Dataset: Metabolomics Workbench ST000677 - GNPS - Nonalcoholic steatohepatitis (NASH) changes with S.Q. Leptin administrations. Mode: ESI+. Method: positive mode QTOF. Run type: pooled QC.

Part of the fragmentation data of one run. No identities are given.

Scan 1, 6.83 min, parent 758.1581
strong (>30%): 184.073
weak (<5%): 125.000 185.076

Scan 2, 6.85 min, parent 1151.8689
strong (>30%): 760.584 761.586 782.560 783.572 1151.863
medium (5-30%): 184.072 723.489 724.491
weak (<5%): 599.497 665.622 774.592 784.574

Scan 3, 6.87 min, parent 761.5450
strong (>30%): 184.073 185.075
medium (5-30%): 125.000 759.163
weak (<5%): 86.098 184.962 496.340 497.344 578.521

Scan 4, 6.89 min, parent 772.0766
strong (>30%): 184.073 760.586 761.588
medium (5-30%): 185.076 772.076
weak (<5%): 124.999 599.496 600.508 723.478 723.504 724.498

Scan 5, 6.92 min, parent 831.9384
strong (>30%): 184.073 649.516 772.566 773.509
medium (5-30%): 627.539 648.564 773.622 810.604 811.606 829.921
weak (<5%): 146.981 185.079 786.592 786.625

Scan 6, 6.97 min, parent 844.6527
strong (>30%): 786.602 844.645
medium (5-30%): 184.072

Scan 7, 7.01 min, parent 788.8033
strong (>30%): 184.073 185.076 186.078
medium (5-30%): 125.000 786.094
weak (<5%): 86.098 525.372 526.377

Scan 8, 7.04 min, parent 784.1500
strong (>30%): 184.073
medium (5-30%): 185.076

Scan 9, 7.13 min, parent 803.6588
strong (>30%): 184.073 745.595
medium (5-30%): 185.081 413.266
weak (<5%): 477.264 662.563 743.596 744.569 744.610 774.596 786.603 796.584 797.614 798.609

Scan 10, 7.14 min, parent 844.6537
strong (>30%): 786.602 844.649
medium (5-30%): 184.073

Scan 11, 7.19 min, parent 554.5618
strong (>30%): 265.271 536.532
medium (5-30%): 264.268 266.275 283.283 518.517
weak (<5%): 252.269 253.272 254.275 282.279 284.285 506.520 534.524 535.526

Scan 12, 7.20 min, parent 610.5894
strong (>30%): 610.584
medium (5-30%): 59.062 575.492 593.511
weak (<5%): 311.256 312.261 313.271 336.268 337.270 338.279 339.280 534.529 574.474 574.504

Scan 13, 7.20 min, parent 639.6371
strong (>30%): 639.635
medium (5-30%): 88.112 264.266 282.282 534.529 552.533 622.308
weak (<5%): 509.174 510.175 534.510 622.283

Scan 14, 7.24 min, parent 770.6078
strong (>30%): 629.550
medium (5-30%): 184.073

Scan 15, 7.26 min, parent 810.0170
strong (>30%): 184.073
medium (5-30%): 626.520 750.514
weak (<5%): 125.001 185.076 604.537 626.575 750.567 775.527 782.635 785.649 791.627 807.637 808.024

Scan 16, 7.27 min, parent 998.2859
strong (>30%): 998.287
medium (5-30%): 281.052 355.072 371.099 429.088 445.118 503.107 963.254
weak (<5%): 266.995 341.018 415.034 519.140 963.206 963.301

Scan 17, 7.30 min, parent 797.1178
strong (>30%): 184.073
medium (5-30%): 655.559 759.639 781.623 784.579 785.586
weak (<5%): 124.999 185.076 186.079 749.546 786.592

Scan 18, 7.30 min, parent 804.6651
strong (>30%): 746.604
medium (5-30%): 184.072 621.484 663.569 745.490
weak (<5%): 185.075 385.273 580.529 580.562 624.588 642.610 663.590 745.456 774.543

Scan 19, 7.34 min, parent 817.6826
strong (>30%): 817.673
medium (5-30%): 184.072 759.639
weak (<5%): 185.071 465.348 624.558 637.605 655.605 758.509 758.554 758.612 759.566 799.635 799.675

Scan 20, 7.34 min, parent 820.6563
strong (>30%): 184.073 762.602
weak (<5%): 818.005

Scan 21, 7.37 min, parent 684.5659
strong (>30%): 337.268 387.288 389.298 649.516 667.529
medium (5-30%): 201.162 313.252 335.258 363.281 363.295 365.294 624.321 649.537 667.500

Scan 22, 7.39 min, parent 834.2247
strong (>30%): 650.584 774.574 775.582 834.218
medium (5-30%): 184.074 281.051 341.014 355.073 371.101 429.092 445.121 651.542 651.589 775.522

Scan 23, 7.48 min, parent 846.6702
strong (>30%): 788.617
medium (5-30%): 184.073

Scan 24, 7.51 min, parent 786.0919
strong (>30%): 184.073
weak (<5%): 86.098 125.000 185.076 767.646 783.149

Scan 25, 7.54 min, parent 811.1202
strong (>30%): 184.073 751.525
medium (5-30%): 605.547 627.533 752.523 788.618
weak (<5%): 125.000 146.982 628.530 792.670 793.656 809.070

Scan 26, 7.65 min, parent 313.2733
strong (>30%): 149.022 313.276
medium (5-30%): 91.053 205.082
weak (<5%): 57.071 71.089 83.085 95.084 109.098 239.070 253.211 257.246 295.232 296.141

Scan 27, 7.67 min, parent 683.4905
strong (>30%): 666.459
medium (5-30%): 497.275 498.279 553.333 554.340 609.402 610.407 665.465 683.486
weak (<5%): 442.219 496.272 552.334

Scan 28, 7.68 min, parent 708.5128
strong (>30%): 663.451 708.512
medium (5-30%): 495.268 551.327 607.384
weak (<5%): 383.122 439.206 651.217 667.241

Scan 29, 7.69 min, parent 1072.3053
strong (>30%): 1072.309
medium (5-30%): 355.069 371.101 429.091 445.123 1037.279
weak (<5%): 221.084 267.001 281.052 341.018 503.108 519.142 577.114 1068.886

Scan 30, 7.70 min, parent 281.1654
strong (>30%): 149.023 150.026 151.028
medium (5-30%): 206.089 207.091 281.167
weak (<5%): 94.035 121.027 122.031 123.037 205.085

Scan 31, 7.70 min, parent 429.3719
strong (>30%): 429.372
medium (5-30%): 163.111 165.088 191.108
weak (<5%): 59.071 162.069 187.111 201.127 205.126 219.137 261.192 289.236 411.372 412.190

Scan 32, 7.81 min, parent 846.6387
strong (>30%): 788.669 846.651
medium (5-30%): 184.073 787.566 787.667 788.591
weak (<5%): 185.076

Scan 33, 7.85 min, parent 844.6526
strong (>30%): 786.603
medium (5-30%): 184.072 785.547
weak (<5%): 682.628

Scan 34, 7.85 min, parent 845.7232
strong (>30%): 787.667 845.716
medium (5-30%): 184.072
weak (<5%): 786.550 787.592

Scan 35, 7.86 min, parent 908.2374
strong (>30%): 908.232
medium (5-30%): 355.071 371.100 429.084 445.120
weak (<5%): 223.063 266.999 281.052 297.086 341.015 519.139 849.659 849.689 850.655

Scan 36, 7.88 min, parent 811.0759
strong (>30%): 627.588 751.580 792.674
medium (5-30%): 184.073 264.268 612.615 626.586 630.615 750.578
weak (<5%): 752.583

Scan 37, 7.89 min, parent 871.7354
strong (>30%): 813.685
medium (5-30%): 184.073 871.734
weak (<5%): 811.656 812.569 813.611

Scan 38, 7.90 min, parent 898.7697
strong (>30%): 898.771
medium (5-30%): 184.073 840.646
weak (<5%): 86.097 198.088 715.608 811.634 813.682 827.655 827.703 836.695 838.545 839.545 839.595

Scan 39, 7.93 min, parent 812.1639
strong (>30%): 184.072 631.618 752.583 793.671 809.651 810.652
medium (5-30%): 264.268 265.269 613.614 628.585 751.583 787.662 788.676 812.159

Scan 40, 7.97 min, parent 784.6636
strong (>30%): 184.072 604.598 766.657
medium (5-30%): 264.267 586.590 622.616
weak (<5%): 236.237 588.602 601.519 643.606 725.500 725.535 749.627 782.081

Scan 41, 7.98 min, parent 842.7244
strong (>30%): 184.072 784.585
medium (5-30%): 776.590 786.598 835.670 836.677
weak (<5%): 185.079 186.078 666.609 766.647 783.508 783.539 790.596 824.697

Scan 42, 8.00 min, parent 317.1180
strong (>30%): 317.116
medium (5-30%): 256.964
weak (<5%): 300.273

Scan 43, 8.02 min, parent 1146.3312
strong (>30%): 1146.329
medium (5-30%): 355.070 371.102 429.089 445.120 1111.293
weak (<5%): 221.085 267.001 281.051 341.017 503.107 519.139 577.126 1095.246

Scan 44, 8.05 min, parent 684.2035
strong (>30%): 684.203
medium (5-30%): 341.018 355.069 429.089
weak (<5%): 147.065 207.032 221.083 266.999 281.052 295.106 324.986 400.983 445.120 489.051

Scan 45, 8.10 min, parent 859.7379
strong (>30%): 801.684 859.728
medium (5-30%): 184.072
weak (<5%): 783.680

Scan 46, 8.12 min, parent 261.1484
strong (>30%): 98.975 160.016
medium (5-30%): 99.981 139.999 159.001 201.050 201.066 243.114

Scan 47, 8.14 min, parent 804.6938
strong (>30%): 804.694
medium (5-30%): 184.072 185.075
weak (<5%): 186.077 187.079 413.266 414.268 621.489 745.484 786.694 802.125

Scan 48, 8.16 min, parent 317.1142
strong (>30%): 317.117
medium (5-30%): 146.080 256.971 282.251
weak (<5%): 102.093 282.203 299.255

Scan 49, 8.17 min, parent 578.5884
strong (>30%): 578.583
medium (5-30%): 266.282 312.323 560.575
weak (<5%): 284.302 301.133 301.147 313.274 576.760

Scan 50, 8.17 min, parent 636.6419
strong (>30%): 618.622
medium (5-30%): 59.062 250.251 264.267 282.282 337.278 339.292 601.490 601.515
weak (<5%): 252.277 600.584 600.640 601.591 604.553

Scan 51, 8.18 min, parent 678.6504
strong (>30%): 678.647
medium (5-30%): 59.062 381.299 407.309 573.489
weak (<5%): 280.277 355.283 379.281 405.315 433.332 580.533 643.546 661.431 661.529

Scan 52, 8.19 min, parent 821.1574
strong (>30%): 821.156
medium (5-30%): 600.612 762.596
weak (<5%): 618.611 618.642 619.646 638.581 762.577 763.587 780.592 791.612 791.644 801.691 802.674

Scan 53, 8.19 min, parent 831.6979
strong (>30%): 831.697
medium (5-30%): 184.073 651.651 669.657
weak (<5%): 301.141 553.460 633.648 650.636 650.664 668.653 773.629 823.673 824.670 825.665

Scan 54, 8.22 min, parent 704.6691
strong (>30%): 704.669
medium (5-30%): 59.062 184.074
weak (<5%): 185.080 264.261 407.311 409.326 565.382 571.473 599.497 599.521 628.589 669.501

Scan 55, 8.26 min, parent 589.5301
strong (>30%): 589.522
medium (5-30%): 59.062 370.347 370.367 571.566
weak (<5%): 109.101 137.054 369.335 369.357

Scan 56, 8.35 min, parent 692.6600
strong (>30%): 692.664
medium (5-30%): 59.062 301.137 302.144 413.262 414.270
weak (<5%): 262.247 414.314 616.603 674.635 675.543 690.415

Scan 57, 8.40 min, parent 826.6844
strong (>30%): 184.072 815.700
medium (5-30%): 654.612 767.599 778.608
weak (<5%): 643.617 768.595 816.708

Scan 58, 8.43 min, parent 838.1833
strong (>30%): 654.614 778.607 779.609
medium (5-30%): 655.615 838.185
weak (<5%): 835.022

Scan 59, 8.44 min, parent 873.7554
strong (>30%): 815.700
medium (5-30%): 184.072 873.750
weak (<5%): 814.578

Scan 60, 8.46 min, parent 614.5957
strong (>30%): 579.534
medium (5-30%): 313.273 341.305
weak (<5%): 327.289 597.544

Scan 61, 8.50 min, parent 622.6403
strong (>30%): 264.269 604.603
medium (5-30%): 236.237 282.279 586.592
weak (<5%): 250.254 252.269 340.359 574.591

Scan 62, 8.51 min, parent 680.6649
strong (>30%): 663.452 680.665
medium (5-30%): 59.063 383.315 407.315 551.330 575.505 607.393
weak (<5%): 263.236 381.302 409.330 435.347 495.267 604.602

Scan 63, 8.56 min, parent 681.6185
strong (>30%): 408.319 576.504 664.456
medium (5-30%): 59.063 383.316 384.319 407.314 496.269 552.330 575.499 608.395
weak (<5%): 522.462 551.327 605.608

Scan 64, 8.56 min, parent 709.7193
strong (>30%): 709.710
medium (5-30%): 88.114 604.612 622.607
weak (<5%): 59.063 236.237 431.244 551.351 604.589 622.644 664.449 664.484 692.631 707.424

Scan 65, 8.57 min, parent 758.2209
strong (>30%): 758.224
medium (5-30%): 281.052 341.018 429.088 503.108
weak (<5%): 147.066 184.073 207.034 221.086 295.104 326.967 355.070 415.037 741.191

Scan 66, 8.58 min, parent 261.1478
strong (>30%): 98.976 140.004 158.997
medium (5-30%): 99.975 141.007 143.053 159.035 160.037 160.052 201.099
weak (<5%): 88.112

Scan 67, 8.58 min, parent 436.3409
strong (>30%): 149.024 391.286 436.342
medium (5-30%): 167.036 279.163 358.922 377.121
weak (<5%): 113.059 113.134 261.039 261.146 279.060 419.284 419.309

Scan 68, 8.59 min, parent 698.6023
strong (>30%): 369.352 698.609
medium (5-30%): 680.655
weak (<5%): 281.044 295.112 295.222 369.115 583.544 638.173 662.644 663.572 681.421 681.472 681.576

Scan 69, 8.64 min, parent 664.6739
strong (>30%): 646.641 664.668
medium (5-30%): 59.062 278.285 279.286 496.271 552.332 608.394 629.541
weak (<5%): 280.291 495.262 628.631 647.539 647.680

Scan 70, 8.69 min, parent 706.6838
strong (>30%): 706.676
medium (5-30%): 59.062 385.345 409.329 411.346 433.332 461.366 547.470 573.496 601.516 671.561 689.566
weak (<5%): 407.317 435.350

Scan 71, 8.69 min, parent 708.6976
strong (>30%): 708.698
medium (5-30%): 59.062 663.452
weak (<5%): 88.113 387.349 411.336 430.237 435.333 549.494 551.345 607.396 632.650 650.666 673.575

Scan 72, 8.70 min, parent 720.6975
strong (>30%): 720.693
medium (5-30%): 59.062 579.535
weak (<5%): 88.113 184.071 253.249 327.287 369.352 442.308 619.607 619.630 644.618 660.633 702.564

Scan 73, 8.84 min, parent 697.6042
strong (>30%): 697.603
medium (5-30%): 59.062 369.350 370.355 680.571
weak (<5%): 293.205 294.212 311.220 312.224 582.546 634.637 637.285 637.496 695.367

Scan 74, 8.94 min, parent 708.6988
strong (>30%): 708.693
medium (5-30%): 59.063 409.329 411.347 435.347 575.505 632.628
weak (<5%): 263.239 264.269 437.360 547.471 603.533 650.645 706.445

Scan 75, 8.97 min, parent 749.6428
strong (>30%): 632.636 650.643
medium (5-30%): 59.062 184.072 264.266 282.275 432.346 433.359 614.628 632.662 641.577 689.564 731.603
weak (<5%): 632.584

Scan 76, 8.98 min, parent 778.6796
strong (>30%): 575.503 743.619
medium (5-30%): 88.113 221.046 473.329 489.312 547.467 549.487 577.515 577.535 672.630 725.619 761.617
weak (<5%): 760.691

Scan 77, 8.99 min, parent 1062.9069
strong (>30%): 672.625 1062.894
medium (5-30%): 413.264

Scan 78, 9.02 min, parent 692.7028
strong (>30%): 414.267 692.700
medium (5-30%): 59.062 301.140 302.143 413.266
weak (<5%): 339.292 616.634 634.656 657.573 657.631 674.652 675.582 690.482

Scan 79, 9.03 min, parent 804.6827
strong (>30%): 804.681
medium (5-30%): 184.072 413.264 414.267 573.489 575.504 601.518 745.474
weak (<5%): 493.424 519.443 545.459 547.473 621.483 787.648

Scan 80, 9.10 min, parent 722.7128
strong (>30%): 722.713
medium (5-30%): 59.063 425.362 449.358 575.502
weak (<5%): 463.380 477.392 491.422 561.478 589.512 646.648 704.697 705.505 720.398

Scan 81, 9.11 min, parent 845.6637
strong (>30%): 184.071 758.570 787.607
medium (5-30%): 743.605 785.581 785.667 787.633 787.702 803.657 827.699
weak (<5%): 473.341 529.374 785.638 785.716

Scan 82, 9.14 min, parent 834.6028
strong (>30%): 834.600
weak (<5%): 184.073 355.069 357.067 535.428 549.490 561.455 575.503 577.515 589.474 651.525 775.520 775.564 817.699

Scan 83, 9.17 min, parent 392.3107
strong (>30%): 149.023 150.026
medium (5-30%): 167.032 168.036 279.158 280.163
weak (<5%): 57.072 71.087 113.132 114.135 121.028 261.146 262.154

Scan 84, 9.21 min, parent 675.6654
strong (>30%): 360.352 640.628
medium (5-30%): 675.665
weak (<5%): 658.640

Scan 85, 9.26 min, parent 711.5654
strong (>30%): 411.347 412.349 437.363 438.366 578.522
medium (5-30%): 343.227 409.331 410.341 440.385 466.393 524.472 550.500 577.521 606.553

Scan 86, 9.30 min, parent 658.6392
strong (>30%): 640.629
medium (5-30%): 360.352 658.641

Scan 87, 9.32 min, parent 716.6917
strong (>30%): 716.692
medium (5-30%): 59.062
weak (<5%): 356.980 438.359 552.517 575.499 699.574 714.291

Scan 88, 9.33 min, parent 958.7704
strong (>30%): 680.620
medium (5-30%): 301.140
weak (<5%): 88.113 663.449 679.621 680.485

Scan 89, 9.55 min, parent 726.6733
strong (>30%): 726.664
medium (5-30%): 453.392 467.417 481.427 495.441 509.458
weak (<5%): 88.112 183.174 337.275 439.372 467.395 523.476 537.497 685.442

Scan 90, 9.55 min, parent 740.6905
strong (>30%): 440.382 441.385 465.397 466.394 467.401 495.434 522.459 523.465 551.497 578.520 579.523
medium (5-30%): 439.380 468.413 469.417

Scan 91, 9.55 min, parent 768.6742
strong (>30%): 151.077 184.073 468.420 469.410 495.442 578.517 579.545 627.534 732.743 750.721 750.747 751.641
medium (5-30%): 468.403 579.515
